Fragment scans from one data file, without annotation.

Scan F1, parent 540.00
strong, >50%: m/z 87.0000	74.0000	43.0000
medium, 15-50%: m/z 75.0000	69.0000	57.0000	55.0000	41.0000
weak, <15%: m/z 382.0000	199.0000	185.0000	157.0000	143.0000	129.0000	115.0000	111.0000	101.0000	98.0000	97.0000	95.0000	88.0000	85.0000	84.0000	83.0000	81.0000	73.0000	71.0000	70.0000	68.0000	67.0000	59.0000	58.0000	56.0000	54.0000	53.0000	42.0000

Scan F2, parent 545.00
strong, >50%: m/z 87.0000	74.0000	43.0000
medium, 15-50%: m/z 59.0000	55.0000	41.0000
weak, <15%: m/z 185.0000	183.0000	171.0000	157.0000	143.0000	129.0000	115.0000	109.0000	101.0000	98.0000	97.0000	95.0000	88.0000	84.0000	83.0000	81.0000	75.0000	73.0000	71.0000	70.0000	69.0000	68.0000	67.0000	57.0000	56.0000	54.0000	53.0000	45.0000	42.0000	40.0000

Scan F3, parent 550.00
strong, >50%: m/z 74.0000
medium, 15-50%: m/z 87.0000	59.0000	55.0000	43.0000	41.0000
weak, <15%: m/z 157.0000	155.0000	143.0000	142.0000	141.0000	129.0000	115.0000	101.0000	98.0000	97.0000	88.0000	85.0000	84.0000	83.0000	81.0000	75.0000	73.0000	71.0000	70.0000	69.0000	68.0000	67.0000	57.0000	56.0000	54.0000	53.0000	45.0000	42.0000	40.0000

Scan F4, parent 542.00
strong, >50%: m/z 87.0000	74.0000
medium, 15-50%: m/z 55.0000	43.0000	41.0000
weak, <15%: m/z 211.0000	199.0000	185.0000	157.0000	143.0000	129.0000	115.0000	111.0000	101.0000	98.0000	97.0000	95.0000	88.0000	85.0000	84.0000	83.0000	81.0000	75.0000	73.0000	71.0000	70.0000	69.0000	67.0000	59.0000	57.0000	56.0000	54.0000	53.0000	45.0000	42.0000	40.0000

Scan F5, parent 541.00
strong, >50%: m/z 87.0000	74.0000	43.0000
medium, 15-50%: m/z 75.0000	57.0000	55.0000	41.0000
weak, <15%: m/z 227.0000	185.0000	171.0000	143.0000	129.0000	115.0000	101.0000	98.0000	97.0000	95.0000	88.0000	85.0000	84.0000	83.0000	82.0000	81.0000	73.0000	71.0000	70.0000	69.0000	68.0000	67.0000	59.0000	56.0000	54.0000	53.0000	45.0000	44.0000	42.0000

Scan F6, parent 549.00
strong, >50%: m/z 87.0000	74.0000	43.0000
medium, 15-50%: m/z 75.0000	57.0000	55.0000	41.0000
weak, <15%: m/z 298.0000	255.0000	199.0000	185.0000	157.0000	143.0000	129.0000	115.0000	111.0000	101.0000	98.0000	97.0000	95.0000	88.0000	85.0000	84.0000	83.0000	81.0000	73.0000	71.0000	70.0000	69.0000	67.0000	59.0000	56.0000	54.0000	53.0000	45.0000	42.0000

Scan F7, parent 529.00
strong, >50%: m/z 87.0000	74.0000	43.0000
medium, 15-50%: m/z 75.0000	57.0000	55.0000	41.0000
weak, <15%: m/z 326.0000	283.0000	227.0000	199.0000	185.0000	171.0000	143.0000	129.0000	115.0000	111.0000	101.0000	98.0000	97.0000	95.0000	88.0000	84.0000	83.0000	81.0000	73.0000	71.0000	70.0000	69.0000	67.0000	59.0000	56.0000	54.0000	53.0000	45.0000	42.0000

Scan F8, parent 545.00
strong, >50%: m/z 87.0000	74.0000	43.0000
medium, 15-50%: m/z 75.0000	69.0000	57.0000	55.0000	41.0000
weak, <15%: m/z 354.0000	199.0000	157.0000	143.0000	129.0000	115.0000	111.0000	101.0000	98.0000	97.0000	95.0000	88.0000	85.0000	84.0000	83.0000	81.0000	73.0000	71.0000	70.0000	68.0000	67.0000	59.0000	58.0000	56.0000	54.0000	53.0000	45.0000	42.0000

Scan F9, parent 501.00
strong, >50%: m/z 74.0000	71.0000	43.0000	41.0000
medium, 15-50%: m/z 87.0000	59.0000	55.0000	42.0000
weak, <15%: m/z 102.0000	72.0000	60.0000	45.0000	40.0000

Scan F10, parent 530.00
strong, >50%: m/z 74.0000	43.0000
medium, 15-50%: m/z 87.0000	59.0000	55.0000	41.0000
weak, <15%: m/z 101.0000	99.0000	88.0000	75.0000	73.0000	71.0000	70.0000	69.0000	57.0000	53.0000	45.0000	44.0000	42.0000	40.0000

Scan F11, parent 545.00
strong, >50%: m/z 77.0000
medium, 15-50%: m/z 45.0000
weak, <15%: m/z 79.0000	78.0000	76.0000	75.0000	63.0000	62.0000	61.0000	59.0000	58.0000	51.0000	49.0000	47.0000	46.0000	43.0000

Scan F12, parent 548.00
strong, >50%: m/z 198.0000	196.0000	126.0000	92.0000	91.0000	73.0000
medium, 15-50%: m/z 170.0000	165.0000	161.0000	155.0000	133.0000	125.0000	117.0000	109.0000	100.0000	99.0000	98.0000	93.0000	79.0000	77.0000	74.0000	67.0000	63.0000	62.0000	51.0000	50.0000	42.0000
weak, <15%: m/z 160.0000	141.0000	128.0000	124.0000	123.0000	95.0000	87.0000	86.0000	84.0000

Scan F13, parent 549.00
strong, >50%: m/z 267.0000	53.0000
medium, 15-50%: m/z 335.0000	281.0000	269.0000	268.0000	251.0000	193.0000	81.0000	43.0000
weak, <15%: m/z 336.0000	277.0000	253.0000	252.0000	249.0000	223.0000	207.0000	191.0000	179.0000	177.0000	174.0000	146.0000	145.0000	133.0000	126.0000	109.0000	95.0000	93.0000	91.0000	84.0000	69.0000	68.0000	67.0000	65.0000	54.0000	45.0000

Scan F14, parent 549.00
strong, >50%: m/z 139.0000	111.0000	59.0000
medium, 15-50%: m/z 267.0000	154.0000	141.0000	113.0000	91.0000	78.0000	76.0000	75.0000	74.0000	51.0000	50.0000
weak, <15%: m/z 268.0000	251.0000	207.0000	193.0000	166.0000	156.0000	153.0000	145.0000	140.0000	134.0000	133.0000	131.0000	126.0000	125.0000	124.0000	112.0000	92.0000	89.0000	77.0000	64.0000	63.0000	62.0000

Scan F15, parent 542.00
strong, >50%: m/z 131.0000	73.0000	44.0000
medium, 15-50%: m/z 176.0000	174.0000	173.0000	146.0000	128.0000	119.0000	110.0000	104.0000	95.0000	87.0000	83.0000	78.0000	77.0000	75.0000	72.0000	63.0000	49.0000
weak, <15%: m/z 281.0000	267.0000	207.0000	153.0000	147.0000	145.0000	132.0000	129.0000	125.0000	123.0000	112.0000	106.0000	105.0000	91.0000	46.0000	43.0000

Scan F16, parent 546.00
strong, >50%: m/z 105.0000	104.0000	77.0000	59.0000	51.0000
medium, 15-50%: m/z 134.0000	132.0000	127.0000	121.0000	115.0000	91.0000	78.0000	71.0000	70.0000	69.0000	65.0000	63.0000	57.0000	56.0000	53.0000	50.0000	43.0000	41.0000
weak, <15%: m/z 267.0000	136.0000	135.0000	133.0000	128.0000	117.0000	111.0000	106.0000	103.0000	84.0000	83.0000	74.0000	64.0000

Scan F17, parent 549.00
strong, >50%: m/z 73.0000
medium, 15-50%: m/z 43.0000	41.0000
weak, <15%: m/z 469.0000	341.0000	329.0000	328.0000	327.0000	325.0000	207.0000	163.0000	157.0000	147.0000	131.0000	127.0000	123.0000	119.0000	111.0000	107.0000	99.0000	97.0000	85.0000	83.0000	81.0000	75.0000	74.0000	71.0000	70.0000	69.0000	67.0000	59.0000	57.0000	56.0000	55.0000	53.0000	45.0000

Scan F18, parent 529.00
strong, >50%: m/z 105.0000	91.0000
medium, 15-50%: m/z 148.0000	119.0000	93.0000	85.0000	69.0000
weak, <15%: m/z 193.0000	133.0000	130.0000	129.0000	128.0000	127.0000	125.0000	120.0000	117.0000	115.0000	112.0000	111.0000	106.0000	104.0000	103.0000	100.0000	99.0000	86.0000	78.0000	77.0000	72.0000	64.0000	63.0000	57.0000	56.0000	49.0000	46.0000	44.0000	42.0000

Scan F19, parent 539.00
strong, >50%: m/z 141.0000
medium, 15-50%: m/z 156.0000	115.0000	73.0000
weak, <15%: m/z 267.0000	157.0000	154.0000	153.0000	152.0000	151.0000	142.0000	139.0000	129.0000	128.0000	127.0000	126.0000	119.0000	116.0000	113.0000	105.0000	102.0000	89.0000	86.0000	77.0000	76.0000	75.0000	74.0000	65.0000	64.0000	63.0000	62.0000	59.0000	52.0000	51.0000	50.0000	41.0000

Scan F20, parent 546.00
strong, >50%: m/z 168.0000	167.0000	99.0000
medium, 15-50%: m/z 166.0000	165.0000	153.0000	152.0000	91.0000	89.0000	71.0000	65.0000	63.0000	62.0000	55.0000	51.0000	50.0000
weak, <15%: m/z 169.0000	133.0000	127.0000	119.0000	109.0000	100.0000	95.0000	92.0000	87.0000	86.0000	83.0000	82.0000	81.0000	79.0000	74.0000	64.0000	58.0000	56.0000	54.0000	53.0000

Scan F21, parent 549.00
strong, >50%: m/z 77.0000	51.0000
medium, 15-50%: m/z 213.0000	212.0000	142.0000	107.0000	65.0000	50.0000	43.0000
weak, <15%: m/z 214.0000	198.0000	171.0000	149.0000	145.0000	144.0000	143.0000	136.0000	121.0000	117.0000	115.0000	105.0000	94.0000	85.0000	80.0000	78.0000	76.0000	71.0000	70.0000	67.0000	66.0000	64.0000	63.0000	57.0000	52.0000	42.0000	41.0000

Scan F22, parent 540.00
strong, >50%: m/z 182.0000	167.0000	43.0000
medium, 15-50%: m/z 181.0000	165.0000	152.0000	115.0000	89.0000	73.0000	63.0000	41.0000
weak, <15%: m/z 183.0000	168.0000	153.0000	151.0000	141.0000	138.0000	135.0000	127.0000	113.0000	110.0000	109.0000	105.0000	91.0000	90.0000	85.0000	81.0000	77.0000	76.0000	71.0000	69.0000	68.0000	67.0000	55.0000	51.0000	42.0000

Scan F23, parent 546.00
strong, >50%: m/z 156.0000	141.0000
medium, 15-50%: m/z 155.0000	128.0000	115.0000	76.0000	63.0000	51.0000
weak, <15%: m/z 157.0000	154.0000	153.0000	152.0000	142.0000	139.0000	129.0000	127.0000	126.0000	116.0000	105.0000	102.0000	101.0000	89.0000	87.0000	86.0000	78.0000	77.0000	75.0000	74.0000	72.0000	71.0000	64.0000	62.0000	57.0000	52.0000	50.0000	43.0000

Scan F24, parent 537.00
strong, >50%: m/z 156.0000	141.0000
medium, 15-50%: m/z 155.0000	128.0000	115.0000	63.0000
weak, <15%: m/z 157.0000	153.0000	152.0000	142.0000	139.0000	129.0000	127.0000	126.0000	109.0000	102.0000	95.0000	91.0000	89.0000	87.0000	86.0000	85.0000	81.0000	78.0000	77.0000	76.0000	75.0000	74.0000	71.0000	67.0000	64.0000	62.0000	57.0000	56.0000	51.0000	50.0000

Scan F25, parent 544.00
strong, >50%: m/z 147.0000	91.0000
medium, 15-50%: m/z 162.0000	119.0000	115.0000	77.0000	65.0000	51.0000	41.0000
weak, <15%: m/z 148.0000	133.0000	125.0000	120.0000	118.0000	117.0000	108.0000	106.0000	105.0000	103.0000	102.0000	93.0000	92.0000	90.0000	89.0000	79.0000	78.0000	76.0000	75.0000	74.0000	72.0000	69.0000	63.0000	62.0000	58.0000	52.0000	50.0000

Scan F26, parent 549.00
strong, >50%: m/z 138.0000	77.0000	51.0000	43.0000
medium, 15-50%: m/z 216.0000	215.0000	139.0000	137.0000	123.0000	115.0000	97.0000	82.0000	71.0000	70.0000	69.0000	67.0000	66.0000	65.0000	58.0000	52.0000	50.0000	42.0000	41.0000
weak, <15%: m/z 111.0000	105.0000	96.0000	95.0000	91.0000	81.0000	78.0000	68.0000	63.0000	56.0000	55.0000	54.0000	53.0000

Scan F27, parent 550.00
strong, >50%: m/z 168.0000	167.0000
medium, 15-50%: m/z 165.0000	153.0000	152.0000	115.0000	74.0000	73.0000	63.0000	60.0000	58.0000	51.0000	50.0000
weak, <15%: m/z 169.0000	166.0000	164.0000	163.0000	155.0000	154.0000	151.0000	147.0000	139.0000	128.0000	114.0000	113.0000	91.0000	89.0000	86.0000	83.0000	82.0000	77.0000	76.0000	75.0000	65.0000	62.0000	57.0000

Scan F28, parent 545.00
strong, >50%: m/z 267.0000	73.0000
medium, 15-50%: m/z 309.0000	281.0000	269.0000	268.0000	251.0000	193.0000	126.0000	75.0000	74.0000	59.0000	56.0000	55.0000	45.0000	44.0000	43.0000	41.0000
weak, <15%: m/z 341.0000	310.0000	282.0000	265.0000	253.0000	252.0000	249.0000	223.0000	207.0000	191.0000	179.0000	163.0000	133.0000	87.0000	67.0000	53.0000	46.0000	42.0000

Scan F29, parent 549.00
strong, >50%: m/z 105.0000	77.0000
medium, 15-50%: m/z 134.0000	76.0000	51.0000	50.0000
weak, <15%: m/z 327.0000	175.0000	173.0000	147.0000	145.0000	141.0000	135.0000	133.0000	131.0000	129.0000	112.0000	106.0000	104.0000	82.0000	79.0000	78.0000	75.0000	74.0000	73.0000	69.0000	67.0000	66.0000	63.0000	62.0000	61.0000	57.0000	53.0000	52.0000	49.0000	43.0000

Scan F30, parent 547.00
strong, >50%: m/z 141.0000	73.0000
medium, 15-50%: m/z 143.0000	128.0000	119.0000	109.0000	100.0000	99.0000	64.0000	55.0000	54.0000
weak, <15%: m/z 423.0000	267.0000	193.0000	165.0000	142.0000	129.0000	125.0000	118.0000	115.0000	114.0000	111.0000	110.0000	105.0000	101.0000	95.0000	84.0000	82.0000	80.0000	71.0000	66.0000	65.0000	60.0000	58.0000	51.0000	42.0000

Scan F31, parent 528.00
strong, >50%: m/z 141.0000	73.0000
medium, 15-50%: m/z 156.0000	152.0000	119.0000	115.0000	70.0000	69.0000	55.0000	41.0000
weak, <15%: m/z 155.0000	153.0000	151.0000	147.0000	142.0000	133.0000	128.0000	127.0000	125.0000	109.0000	105.0000	98.0000	97.0000	96.0000	95.0000	91.0000	89.0000	83.0000	79.0000	65.0000	63.0000	57.0000	53.0000	51.0000	50.0000	42.0000

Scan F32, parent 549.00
strong, >50%: m/z 129.0000
medium, 15-50%: m/z 81.0000	64.0000	57.0000	43.0000
weak, <15%: m/z 327.0000	325.0000	175.0000	149.0000	139.0000	138.0000	135.0000	133.0000	130.0000	128.0000	125.0000	124.0000	121.0000	120.0000	119.0000	111.0000	109.0000	108.0000	107.0000	105.0000	100.0000	99.0000	97.0000	95.0000	93.0000	91.0000	79.0000	71.0000	70.0000	47.0000	42.0000

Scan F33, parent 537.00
strong, >50%: m/z 182.0000	167.0000	91.0000	73.0000
medium, 15-50%: m/z 166.0000	165.0000	152.0000	104.0000	89.0000	77.0000	65.0000	63.0000	51.0000	50.0000
weak, <15%: m/z 341.0000	327.0000	183.0000	181.0000	168.0000	139.0000	115.0000	105.0000	103.0000	92.0000	90.0000	79.0000	78.0000	76.0000	75.0000	74.0000	64.0000	62.0000	59.0000	52.0000	45.0000	41.0000

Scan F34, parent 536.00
strong, >50%: m/z 119.0000
medium, 15-50%: m/z 120.0000	91.0000	57.0000	41.0000
weak, <15%: m/z 204.0000	148.0000	147.0000	138.0000	135.0000	132.0000	127.0000	124.0000	118.0000	117.0000	115.0000	107.0000	106.0000	105.0000	104.0000	103.0000	99.0000	97.0000	92.0000	83.0000	82.0000	81.0000	79.0000	77.0000	76.0000	70.0000	62.0000	55.0000	54.0000	53.0000	52.0000

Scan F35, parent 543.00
strong, >50%: m/z 119.0000
medium, 15-50%: m/z 120.0000	105.0000	91.0000	73.0000	41.0000
weak, <15%: m/z 204.0000	156.0000	148.0000	147.0000	133.0000	131.0000	127.0000	118.0000	117.0000	115.0000	109.0000	108.0000	103.0000	99.0000	96.0000	93.0000	92.0000	81.0000	79.0000	77.0000	76.0000	75.0000	68.0000	67.0000	65.0000	56.0000	55.0000	54.0000	45.0000	42.0000

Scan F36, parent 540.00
strong, >50%: m/z 105.0000	73.0000
medium, 15-50%: m/z 147.0000
weak, <15%: m/z 462.0000	461.0000	415.0000	355.0000	341.0000	327.0000	282.0000	281.0000	267.0000	246.0000	222.0000	221.0000	149.0000	148.0000	131.0000	118.0000	115.0000	107.0000	106.0000	104.0000	103.0000	99.0000	91.0000	79.0000	78.0000	77.0000	75.0000	74.0000	65.0000	64.0000	53.0000	45.0000	41.0000

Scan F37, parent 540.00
strong, >50%: m/z 73.0000
weak, <15%: m/z 475.0000	401.0000	355.0000	341.0000	327.0000	281.0000	149.0000	148.0000	147.0000	133.0000	83.0000	75.0000	74.0000	71.0000	69.0000	59.0000	57.0000	55.0000	45.0000	43.0000	41.0000

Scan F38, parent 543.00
strong, >50%: m/z 182.0000	181.0000	167.0000	166.0000	165.0000
medium, 15-50%: m/z 196.0000	178.0000	152.0000	115.0000	104.0000	103.0000	91.0000	89.0000	77.0000	76.0000	65.0000	63.0000	51.0000	50.0000	43.0000
weak, <15%: m/z 183.0000	180.0000	179.0000	168.0000	164.0000	153.0000	139.0000	128.0000	102.0000	90.0000	79.0000	78.0000	70.0000	62.0000	57.0000	52.0000

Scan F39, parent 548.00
strong, >50%: m/z 182.0000	167.0000	105.0000
medium, 15-50%: m/z 181.0000	166.0000	165.0000	152.0000	91.0000	79.0000	77.0000	51.0000
weak, <15%: m/z 196.0000	183.0000	175.0000	173.0000	168.0000	153.0000	139.0000	128.0000	115.0000	109.0000	106.0000	104.0000	103.0000	102.0000	97.0000	89.0000	76.0000	74.0000	73.0000	63.0000	62.0000	57.0000	55.0000	50.0000	41.0000

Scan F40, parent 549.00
strong, >50%: m/z 155.0000	57.0000
medium, 15-50%: m/z 173.0000	170.0000	153.0000	140.0000	128.0000	115.0000	98.0000	89.0000	84.0000	73.0000	45.0000	44.0000	42.0000	41.0000
weak, <15%: m/z 171.0000	156.0000	154.0000	152.0000	141.0000	139.0000	129.0000	127.0000	102.0000	88.0000	86.0000	76.0000	75.0000	74.0000	72.0000	70.0000	63.0000	62.0000	56.0000	55.0000
